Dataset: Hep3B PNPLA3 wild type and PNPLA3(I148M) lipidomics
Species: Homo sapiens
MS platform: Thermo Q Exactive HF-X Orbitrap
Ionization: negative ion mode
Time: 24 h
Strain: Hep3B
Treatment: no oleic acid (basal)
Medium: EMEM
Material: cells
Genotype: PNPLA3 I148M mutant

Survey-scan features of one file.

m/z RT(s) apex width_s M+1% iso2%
554.4787 626 1.2e6 7 42 8
820.5138 626 8.2e5 9 - -
843.5926 626 5.4e5 12 65 21
797.6027 627 8.8e6 15 51 14
622.4663 627 1.6e6 8 36 8
724.4927 627 1.1e6 7 42 11
773.5340 628 1.1e7 14 - -
712.4924 628 1.1e6 9 48 13
700.4924 628 6.4e5 8 37 -
838.5608 629 1.4e6 14 49 17
753.5421 629 8.0e5 9 48 14
909.5509 629 5.0e5 10 49 22
383.3529 630 4.0e5 8 26 -
762.5318 631 1.2e6 7 47 -
774.5341 633 7.0e6 19 - -
788.5457 633 2.8e6 25 50 -
777.6339 633 2.3e6 13 51 14
784.5136 634 2.9e6 9 46 15
709.6467 634 2.1e6 15 47 -
871.5343 634 6.8e6 5 49 13
746.4982 634 1.1e6 11 - -
725.6418 634 8.5e5 48 63 -
750.5058 635 3.5e6 7 45 12
897.5497 635 1.0e6 7 48 14
877.5244 636 4.2e5 11 50 -
747.5663 638 1.1e8 10 46 12
687.5434 638 6.2e6 10 45 11
1450.1326 638 2.2e6 7 85 40
808.5120 638 1.8e6 8 44 -
747.1953 638 3.8e5 7 43 -
1518.1198 638 3.3e5 9 83 47
740.5471 639 1.2e7 6 43 11
797.6027 639 5.5e6 12 55 13
815.5546 639 2.9e6 12 47 15
1443.1108 639 4.3e5 5 74 38
741.6477 639 4.2e5 8 - -
739.5420 640 8.5e5 6 - -
731.6225 640 8.0e5 16 - -
747.4874 640 4.3e5 8 63 -
648.4821 641 2.8e6 9 - -
814.5600 641 1.3e6 11 - -
810.5283 641 1.1e6 9 49 -
772.5145 641 3.9e5 11 - -
534.4886 641 3.2e5 8 40 -
580.4945 642 3.3e6 8 42 10
1553.1269 643 3.5e5 8 101 44
649.4856 644 1.2e6 9 - -
850.5607 645 2.0e7 11 53 17
777.6339 645 1.3e6 5 43 12
918.5485 645 5.9e5 10 54 21
473.2824 646 3.5e5 13 30 -
729.6156 647 6.0e6 16 48 -
659.5136 647 2.3e6 5 38 8
773.5343 648 3.7e6 8 - -
733.5028 648 6.9e5 6 39 14
796.5142 648 6.2e5 8 44 -
365.3424 648 4.0e5 6 28 -
782.6382 649 4.2e6 13 48 15
738.5088 649 1.3e6 7 48 -
761.5321 649 3.3e5 7 - -
732.4974 649 3.2e5 6 - -
248.9602 650 6.6e6 10 5 -
799.5500 650 4.3e6 7 - -
745.6106 650 2.5e6 11 - -
726.5087 650 1.6e6 6 40 13
818.5178 650 7.5e5 13 47 -
712.4929 650 6.6e5 8 - -
747.6100 650 6.2e5 9 33 -
563.2279 650 4.8e5 6 33 39
759.5194 650 4.4e5 6 54 -
505.3507 650 4.3e5 7 35 -
719.5864 650 3.9e5 10 44 34
561.2277 650 3.8e5 6 - -
560.2283 650 3.5e5 6 - -
744.5639 650 6.2e6 5 47 11
876.5762 650 4.0e6 14 58 -
885.5500 650 1.5e6 5 53 15
698.5579 650 7.1e5 5 43 -
762.5938 651 5.6e5 13 47 -
812.5508 652 1.9e6 4 45 -
231.9313 653 6.6e5 4 - -
1468.0375 653 4.7e5 7 83 42
859.5345 654 1.1e6 8 51 -
762.5082 655 5.2e7 10 49 13
750.5298 655 2.3e7 14 44 11
830.4956 655 1.0e6 9 57 -
1526.0215 655 3.4e5 6 88 60
690.5080 656 8.0e5 13 42 -
1494.0538 657 8.3e5 6 86 52
1482.0742 657 4.4e5 8 86 41
773.5817 658 2.8e6 9 52 13
838.5604 658 8.3e5 11 47 -
906.5031 659 3.7e5 8 52 -
772.5144 659 3.5e5 11 - -
844.5321 660 2.1e6 19 49 15
1520.0691 660 9.2e5 7 104 53
776.9244 660 3.3e5 10 60 -
788.5235 661 3.1e7 9 49 14
1508.0900 661 2.0e6 15 103 43
776.5452 662 1.2e8 19 46 12
